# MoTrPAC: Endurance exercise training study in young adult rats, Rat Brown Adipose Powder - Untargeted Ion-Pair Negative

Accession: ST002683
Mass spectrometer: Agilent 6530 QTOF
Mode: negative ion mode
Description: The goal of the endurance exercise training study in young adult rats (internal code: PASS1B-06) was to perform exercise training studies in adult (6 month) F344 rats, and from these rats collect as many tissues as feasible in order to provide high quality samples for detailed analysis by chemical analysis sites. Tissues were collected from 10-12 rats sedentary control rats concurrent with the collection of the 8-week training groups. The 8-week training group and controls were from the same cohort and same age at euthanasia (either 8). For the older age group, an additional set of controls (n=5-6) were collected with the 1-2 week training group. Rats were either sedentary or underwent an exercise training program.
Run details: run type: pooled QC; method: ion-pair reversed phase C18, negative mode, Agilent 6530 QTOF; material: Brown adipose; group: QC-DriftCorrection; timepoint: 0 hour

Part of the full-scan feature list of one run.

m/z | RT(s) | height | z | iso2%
476.964 | 272 | 2.1e3 | - | -
365.135 | 274 | 4.6e3 | - | -
531.980 | 274 | 2.1e3 | - | -
480.985 | 275 | 3.5e3 | - | -
574.948 | 275 | 2.9e3 | - | -
576.940 | 275 | 2.2e3 | - | -
505.936 | 275 | 2.1e3 | - | -
374.993 | 276 | 4.4e3 | - | -
381.009 | 276 | 3.7e3 | - | -
556.970 | 276 | 3.2e3 | 1 | -
611.927 | 276 | 2.3e3 | - | -
492.941 | 276 | 2.3e3 | - | -
423.002 | 276 | 2.1e3 | - | -
474.968 | 277 | 4.4e3 | 1 | -
511.952 | 277 | 3.8e3 | - | -
431.941 | 277 | 2.3e3 | - | -
498.983 | 277 | 2.3e3 | - | -
516.956 | 277 | 2.2e3 | - | -
392.965 | 277 | 4.8e3 | - | -
463.012 | 277 | 2.6e3 | - | -
531.922 | 277 | 2.6e3 | - | -
525.901 | 277 | 2.6e3 | 1 | -
363.923 | 277 | 2.2e3 | - | -
283.266 | 277 | 2.1e3 | - | -
232.870 | 278 | 3.1e3 | - | -
523.909 | 278 | 2.2e3 | - | -
456.996 | 279 | 2.9e3 | - | -
346.056 | 281 | 2.4e3 | - | -
322.061 | 282 | 8.6e3 | 1 | -
340.034 | 282 | 6.0e3 | - | -
404.064 | 282 | 5.5e3 | 1 | -
173.102 | 282 | 4.1e3 | - | -
451.114 | 282 | 4.0e3 | - | -
372.993 | 282 | 3.7e3 | - | -
117.929 | 282 | 3.2e3 | - | -
504.039 | 282 | 3.0e3 | - | -
512.984 | 282 | 2.8e3 | - | -
486.066 | 282 | 2.7e3 | - | -
337.927 | 282 | 2.6e3 | - | -
503.006 | 282 | 2.6e3 | - | -
577.018 | 282 | 2.5e3 | 1 | -
351.133 | 283 | 8.6e3 | - | -
500.002 | 283 | 5.8e3 | - | -
427.119 | 283 | 5.8e3 | - | -
422.036 | 283 | 4.6e3 | 1 | 57
124.008 | 283 | 4.6e3 | - | -
173.962 | 283 | 4.4e3 | - | -
445.092 | 283 | 4.3e3 | 1 | 67
103.921 | 283 | 4.0e3 | - | -
509.122 | 283 | 3.9e3 | - | -
527.094 | 283 | 3.6e3 | - | -
419.030 | 283 | 3.5e3 | - | -
524.086 | 283 | 3.3e3 | - | -
498.021 | 283 | 3.1e3 | 1 | -
360.163 | 283 | 2.9e3 | - | -
454.999 | 283 | 2.8e3 | - | -
609.099 | 283 | 2.8e3 | - | -
580.025 | 283 | 2.8e3 | - | -
342.029 | 283 | 2.7e3 | - | -
509.030 | 283 | 2.7e3 | - | -
280.013 | 283 | 2.6e3 | - | -
377.938 | 283 | 2.2e3 | - | -
482.992 | 283 | 2.2e3 | - | -
478.050 | 283 | 2.2e3 | - | -
295.015 | 283 | 2.2e3 | - | -
495.014 | 283 | 2.1e3 | - | -
480.050 | 283 | 2.1e3 | - | -
537.002 | 283 | 2.1e3 | - | -
246.075 | 284 | 7.7e3 | - | -
501.029 | 284 | 3.4e3 | - | -
470.976 | 284 | 3.0e3 | - | -
334.919 | 284 | 3.0e3 | - | -
532.177 | 284 | 2.8e3 | - | -
397.047 | 284 | 2.2e3 | - | -
394.946 | 285 | 3.2e3 | 1 | -
1051.947 | 286 | 9.3e3 | 1 | -
1122.960 | 286 | 4.0e3 | 1 | -
634.979 | 286 | 2.6e3 | - | -
199.851 | 287 | 2.8e3 | - | -
318.976 | 291 | 2.3e3 | - | -
299.006 | 292 | 5.8e3 | - | -
390.860 | 292 | 2.1e3 | - | -
394.959 | 293 | 2.8e3 | - | -
492.940 | 295 | 2.6e3 | - | -
593.952 | 295 | 2.3e3 | - | -
429.950 | 296 | 5.7e3 | - | -
611.926 | 296 | 2.5e3 | - | -
141.017 | 297 | 7.9e3 | - | -
289.883 | 297 | 3.0e3 | - | -
412.934 | 298 | 2.6e3 | - | -
645.089 | 299 | 5.7e3 | 1 | -
603.041 | 299 | 4.4e3 | 1 | -
627.018 | 299 | 3.1e3 | 1 | -
484.905 | 299 | 3.0e3 | - | -
657.947 | 299 | 3.0e3 | - | -
623.884 | 299 | 2.3e3 | - | -
975.207 | 300 | 8.1e3 | 1 | 15
997.188 | 300 | 3.0e3 | 1 | -
601.039 | 300 | 2.7e3 | - | -
622.905 | 300 | 2.4e3 | - | -
982.997 | 301 | 1.1e4 | - | -
569.103 | 301 | 9.7e3 | 1 | -
1155.977 | 301 | 9.6e3 | - | -
955.972 | 301 | 8.1e3 | - | -
1122.957 | 301 | 7.0e3 | - | -
1062.016 | 301 | 6.0e3 | - | -
383.114 | 301 | 4.1e3 | - | -
1128.968 | 301 | 2.5e3 | - | -
660.053 | 302 | 4.3e3 | 1 | -
605.909 | 302 | 2.9e3 | - | -
560.891 | 303 | 2.1e3 | - | -
587.938 | 304 | 2.3e3 | - | -
131.916 | 305 | 2.4e3 | - | -
347.946 | 306 | 5.7e3 | - | -
480.882 | 306 | 2.4e3 | - | -
494.937 | 306 | 2.4e3 | - | -
529.925 | 307 | 5.3e3 | - | -
118.925 | 307 | 4.5e3 | - | -
516.956 | 307 | 2.6e3 | - | -
416.980 | 307 | 2.1e3 | - | -
316.979 | 308 | 4.1e3 | - | -
631.956 | 308 | 2.2e3 | - | -
586.936 | 309 | 2.4e3 | - | -
349.939 | 310 | 2.6e3 | - | -
517.142 | 310 | 2.4e3 | - | -
410.939 | 311 | 3.2e3 | - | -
422.997 | 312 | 2.1e3 | - | -
434.951 | 313 | 2.5e3 | - | -
331.981 | 313 | 2.2e3 | - | -
340.995 | 314 | 2.5e3 | - | -
574.950 | 315 | 2.4e3 | - | -
573.967 | 315 | 2.3e3 | - | -
455.995 | 317 | 3.4e3 | - | -
492.943 | 317 | 2.8e3 | - | -
625.879 | 317 | 2.1e3 | - | -
517.967 | 318 | 2.1e3 | - | -
209.964 | 318 | 2.1e3 | - | -
544.979 | 319 | 8.8e3 | 1 | -
543.021 | 319 | 5.1e3 | 1 | -
557.986 | 319 | 4.6e3 | 1 | -
251.974 | 319 | 4.2e3 | - | -
449.918 | 319 | 3.2e3 | - | -
549.037 | 319 | 2.6e3 | - | -
467.035 | 320 | 9.6e3 | 1 | -
891.114 | 320 | 6.6e3 | 1 | -
560.992 | 320 | 3.4e3 | - | -
913.094 | 320 | 3.0e3 | - | -
593.950 | 320 | 2.8e3 | - | -
579.971 | 320 | 2.8e3 | - | -
625.025 | 320 | 2.5e3 | - | -
562.989 | 320 | 2.4e3 | - | -
566.955 | 320 | 2.3e3 | - | -
211.959 | 320 | 2.2e3 | - | -
655.958 | 320 | 2.1e3 | - | -
598.890 | 320 | 2.1e3 | - | -
447.922 | 321 | 6.7e3 | - | -
415.980 | 321 | 2.6e3 | - | -
517.142 | 321 | 2.1e3 | - | -
679.194 | 322 | 9.6e3 | 1 | -
398.982 | 322 | 4.1e3 | - | -
607.905 | 322 | 2.1e3 | - | -
368.923 | 323 | 3.1e3 | - | -
779.119 | 323 | 2.9e3 | - | -
367.916 | 324 | 5.9e3 | - | -
353.963 | 324 | 2.6e3 | - | -
491.050 | 324 | 2.6e3 | - | -
207.967 | 324 | 2.4e3 | - | -
523.908 | 324 | 2.4e3 | - | -
388.980 | 324 | 2.1e3 | - | -
432.984 | 325 | 5.3e3 | 1 | -
415.062 | 325 | 5.3e3 | - | -
293.016 | 326 | 2.3e3 | - | -
681.207 | 326 | 2.2e3 | - | -
527.916 | 326 | 2.1e3 | - | -
448.923 | 327 | 2.3e3 | - | -
195.051 | 327 | 2.2e3 | - | -
241.012 | 328 | 3.8e3 | - | -
505.935 | 328 | 2.5e3 | - | -
423.932 | 328 | 2.3e3 | - | -
250.974 | 328 | 2.3e3 | - | -
480.990 | 328 | 2.2e3 | - | -
462.925 | 329 | 3.1e3 | - | -
491.964 | 329 | 2.8e3 | - | -
445.914 | 330 | 2.6e3 | - | -
249.978 | 331 | 1.1e4 | - | -
247.964 | 331 | 3.2e3 | - | -
267.935 | 332 | 6.6e3 | - | -
320.900 | 332 | 2.6e3 | - | -
680.198 | 332 | 2.4e3 | - | -
841.246 | 333 | 4.8e3 | 1 | -
504.935 | 333 | 4.7e3 | - | -
586.933 | 333 | 2.2e3 | - | -
371.007 | 334 | 5.8e3 | - | -
544.147 | 334 | 4.7e3 | - | -
453.010 | 334 | 3.7e3 | - | -
405.977 | 334 | 3.1e3 | - | -
414.037 | 334 | 3.1e3 | - | -
543.960 | 334 | 2.8e3 | 1 | -
412.952 | 334 | 2.7e3 | - | -
437.044 | 334 | 2.6e3 | - | -
